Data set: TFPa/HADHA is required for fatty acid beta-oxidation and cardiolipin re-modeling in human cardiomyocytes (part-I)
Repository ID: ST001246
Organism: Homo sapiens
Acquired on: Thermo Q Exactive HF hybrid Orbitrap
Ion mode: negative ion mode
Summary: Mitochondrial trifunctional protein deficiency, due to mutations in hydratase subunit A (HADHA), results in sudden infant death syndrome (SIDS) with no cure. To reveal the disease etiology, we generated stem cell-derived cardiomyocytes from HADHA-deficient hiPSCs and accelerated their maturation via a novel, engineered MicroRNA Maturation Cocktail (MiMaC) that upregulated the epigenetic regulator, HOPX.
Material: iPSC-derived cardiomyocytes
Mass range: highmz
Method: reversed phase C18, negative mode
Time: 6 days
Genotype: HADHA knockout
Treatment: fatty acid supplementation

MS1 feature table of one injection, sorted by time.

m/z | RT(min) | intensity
1848.5562 | 12.38 | 2.8e4
1378.4693 | 12.38 | 2.7e4
1656.8003 | 12.38 | 2.6e4
1463.5292 | 12.38 | 2.4e4
1293.3578 | 12.38 | 2.3e4
1341.3477 | 12.38 | 2.0e4
1503.1422 | 12.38 | 1.9e4
1405.4882 | 12.38 | 1.8e4
1243.2688 | 12.39 | 5.0e4
1392.4818 | 12.39 | 3.4e4
1268.3323 | 12.39 | 1.8e4
1257.2844 | 12.40 | 4.3e4
1379.4719 | 12.40 | 2.1e4
1324.3398 | 12.40 | 1.7e4
1356.3706 | 12.40 | 1.7e4
1868.5725 | 12.41 | 2.7e4
1393.4875 | 12.41 | 2.7e4
1254.3097 | 12.41 | 2.4e4
1325.3427 | 12.41 | 1.8e4
1369.3809 | 12.41 | 1.8e4
1282.3436 | 12.41 | 1.8e4
1270.2975 | 12.42 | 6.0e4
1684.8316 | 12.42 | 4.9e4
1216.2441 | 12.42 | 4.8e4
1298.3281 | 12.42 | 4.3e4
1712.8627 | 12.42 | 4.2e4
1256.2818 | 12.42 | 4.1e4
1613.2736 | 12.42 | 3.9e4
1728.8862 | 12.42 | 3.7e4
1262.2714 | 12.42 | 3.7e4
1849.5596 | 12.42 | 3.5e4
1406.5013 | 12.42 | 3.1e4
1202.2282 | 12.42 | 2.8e4
1432.5152 | 12.42 | 2.7e4
1547.2115 | 12.42 | 2.3e4
1234.2409 | 12.42 | 2.3e4
1745.3733 | 12.42 | 2.3e4
1698.8474 | 12.42 | 2.3e4
1420.5133 | 12.42 | 2.1e4
1383.3937 | 12.42 | 1.9e4
1687.8434 | 12.42 | 1.8e4
1334.4052 | 12.42 | 1.8e4
1353.1229 | 12.42 | 1.8e4
1284.3129 | 12.42 | 5.1e4
1248.2555 | 12.42 | 3.7e4
1230.2574 | 12.42 | 3.6e4
1589.2832 | 12.42 | 2.5e4
1261.2887 | 12.42 | 2.0e4
1411.4228 | 12.42 | 1.9e4
1297.3568 | 12.42 | 1.8e4
1367.3885 | 12.42 | 1.7e4
1426.4518 | 12.42 | 1.8e4
1312.3441 | 12.43 | 6.4e4
1285.3153 | 12.43 | 6.3e4
1244.2731 | 12.43 | 5.9e4
1299.3305 | 12.43 | 4.4e4
1296.3556 | 12.43 | 2.6e4
1474.5636 | 12.43 | 2.1e4
1247.2701 | 12.43 | 2.1e4
1366.3792 | 12.43 | 1.8e4
1700.8572 | 12.43 | 1.7e4
1448.5480 | 12.44 | 2.5e4
1326.3586 | 12.45 | 4.7e4
1245.2788 | 12.45 | 3.8e4
1302.3167 | 12.45 | 1.8e4
1313.3466 | 12.45 | 5.8e4
1286.3198 | 12.45 | 5.6e4
1258.2894 | 12.45 | 5.2e4
1726.8785 | 12.45 | 4.0e4
1272.3033 | 12.45 | 4.0e4
1341.3760 | 12.45 | 4.0e4
1290.3013 | 12.45 | 3.3e4
1476.5776 | 12.45 | 2.7e4
1338.4019 | 12.45 | 2.3e4
1449.5525 | 12.45 | 2.3e4
1981.6628 | 12.45 | 2.1e4
1547.2352 | 12.45 | 2.1e4
1426.4477 | 12.45 | 2.1e4
1276.2866 | 12.45 | 2.0e4
1742.9040 | 12.45 | 1.9e4
1310.3766 | 12.45 | 1.7e4
1354.3904 | 12.46 | 5.7e4
1327.3612 | 12.46 | 5.4e4
1340.3734 | 12.46 | 4.3e4
1503.2073 | 12.46 | 3.3e4
1304.3184 | 12.46 | 3.2e4
1741.8981 | 12.46 | 2.4e4
1516.6119 | 12.46 | 2.1e4
1490.5950 | 12.46 | 2.1e4
1339.4020 | 12.46 | 1.8e4
1453.4721 | 12.46 | 1.8e4
1333.3510 | 12.47 | 3.0e4
1491.5974 | 12.47 | 2.5e4
1362.2695 | 12.47 | 2.1e4
1319.3357 | 12.47 | 1.9e4
1300.3357 | 12.48 | 4.9e4
1287.3254 | 12.48 | 4.2e4
1332.3488 | 12.48 | 3.6e4
1346.3656 | 12.48 | 3.1e4
1318.3331 | 12.48 | 1.9e4
1368.4038 | 12.49 | 5.0e4
1519.6271 | 12.49 | 1.9e4
1267.3723 | 12.49 | 7.2e4
1355.3928 | 12.49 | 6.0e4
1768.9251 | 12.49 | 3.7e4
1754.9100 | 12.49 | 3.6e4
1315.3541 | 12.49 | 2.8e4
1303.3345 | 12.49 | 2.1e4
1740.8951 | 12.49 | 2.0e4
1558.6607 | 12.49 | 1.9e4
1560.6708 | 12.49 | 1.9e4
1547.2381 | 12.49 | 1.9e4
1508.5290 | 12.49 | 1.8e4
1396.4396 | 12.50 | 5.9e4
1331.3641 | 12.50 | 2.1e4
1394.4674 | 12.50 | 1.8e4
1280.3847 | 12.50 | 9.3e4
1755.9131 | 12.50 | 5.1e4
1769.9279 | 12.50 | 5.1e4
1382.4198 | 12.50 | 4.0e4
1380.4484 | 12.50 | 2.3e4
1532.6407 | 12.50 | 2.2e4
1559.6616 | 12.50 | 2.1e4
1360.3781 | 12.50 | 2.1e4
1316.3488 | 12.50 | 1.9e4
1561.6761 | 12.50 | 1.7e4
1328.3655 | 12.51 | 6.0e4
1373.4098 | 12.51 | 2.0e4
1394.2956 | 12.52 | 5.4e4
1342.3815 | 12.52 | 5.2e4
1329.3712 | 12.52 | 4.9e4
1374.3949 | 12.52 | 3.2e4
1380.2813 | 12.52 | 2.4e4
1358.3965 | 12.52 | 2.1e4
1282.3822 | 12.52 | 1.8e4
1784.9558 | 12.52 | 1.7e4
1410.4501 | 12.52 | 4.4e4
1356.3958 | 12.52 | 4.1e4
1389.4133 | 12.52 | 2.3e4
1422.4959 | 12.53 | 2.0e4
1310.4218 | 12.54 | 1.9e4
1438.4852 | 12.54 | 5.6e4
1384.4261 | 12.54 | 5.4e4
1370.4108 | 12.54 | 5.3e4
1398.4416 | 12.54 | 4.9e4
1452.4983 | 12.54 | 4.3e4
1386.4274 | 12.54 | 3.5e4
1424.4668 | 12.54 | 3.3e4
1810.9737 | 12.54 | 3.3e4
1798.9678 | 12.54 | 3.1e4
1416.4434 | 12.54 | 3.1e4
1357.3999 | 12.54 | 2.9e4
1388.4130 | 12.54 | 2.8e4
1783.9457 | 12.54 | 2.0e4
1602.7171 | 12.54 | 2.0e4
1436.5135 | 12.54 | 2.0e4
1402.4260 | 12.54 | 1.9e4
1574.6905 | 12.54 | 1.8e4
1453.5008 | 12.56 | 4.5e4
1385.4323 | 12.56 | 4.0e4
1440.4902 | 12.56 | 3.9e4
1466.5165 | 12.56 | 3.8e4
1796.9582 | 12.56 | 2.9e4
1417.4445 | 12.56 | 2.4e4
1387.4275 | 12.56 | 2.0e4
1464.5426 | 12.56 | 1.8e4
1644.7669 | 12.56 | 1.7e4
1362.4707 | 12.57 | 1.3e5
1480.5324 | 12.57 | 5.1e4
1412.4582 | 12.57 | 5.0e4
1811.9758 | 12.57 | 4.7e4
1426.4715 | 12.57 | 4.0e4
1494.5456 | 12.57 | 3.5e4
1428.4775 | 12.57 | 2.7e4
1430.4607 | 12.57 | 2.6e4
1338.4488 | 12.57 | 2.3e4
1324.4271 | 12.57 | 1.8e4
1478.5562 | 12.57 | 1.8e4
1427.4779 | 12.58 | 3.4e4
1523.5824 | 12.59 | 4.2e4
1454.5046 | 12.59 | 3.9e4
1508.5641 | 12.59 | 3.3e4
1458.4899 | 12.59 | 2.7e4
1365.4823 | 12.59 | 2.5e4
1841.0150 | 12.59 | 2.1e4
1473.5073 | 12.59 | 2.0e4
1429.4746 | 12.59 | 1.9e4
1522.5798 | 12.60 | 3.8e4
1495.5486 | 12.60 | 3.7e4
1509.5640 | 12.60 | 3.2e4
1380.4955 | 12.60 | 2.4e4
1839.0064 | 12.60 | 2.1e4
1472.5076 | 12.60 | 2.0e4
1483.5400 | 12.60 | 1.9e4
1455.5094 | 12.60 | 3.2e4
1404.5175 | 12.61 | 1.0e5
1840.0074 | 12.61 | 3.0e4
1524.5852 | 12.61 | 2.9e4
1469.5229 | 12.61 | 2.6e4
1456.5059 | 12.61 | 2.3e4
1500.5369 | 12.61 | 2.1e4
1468.5171 | 12.62 | 3.0e4
1435.5599 | 12.62 | 4.7e4
1537.5970 | 12.62 | 3.2e4
1855.0298 | 12.62 | 2.5e4
1422.5438 | 12.62 | 1.8e4
1536.5926 | 12.64 | 2.7e4
1538.5991 | 12.64 | 2.5e4
1470.5227 | 12.64 | 2.1e4
1853.0214 | 12.64 | 2.0e4
1446.5651 | 12.64 | 7.8e4
1564.6265 | 12.64 | 3.3e4
1496.5514 | 12.64 | 3.1e4
1550.6124 | 12.64 | 2.9e4
1510.5656 | 12.64 | 2.7e4
1578.6410 | 12.64 | 2.3e4
1542.5835 | 12.64 | 1.9e4
1502.6276 | 12.66 | 7.3e4
1488.6123 | 12.66 | 4.7e4
1504.6342 | 12.66 | 4.6e4
1477.6057 | 12.66 | 3.7e4
1606.6723 | 12.66 | 2.0e4
1592.6578 | 12.66 | 1.9e4
1539.6005 | 12.66 | 1.8e4
1464.5922 | 12.66 | 1.7e4
1503.6304 | 12.68 | 8.2e4
1516.6435 | 12.68 | 6.1e4
1505.6381 | 12.68 | 1.8e4
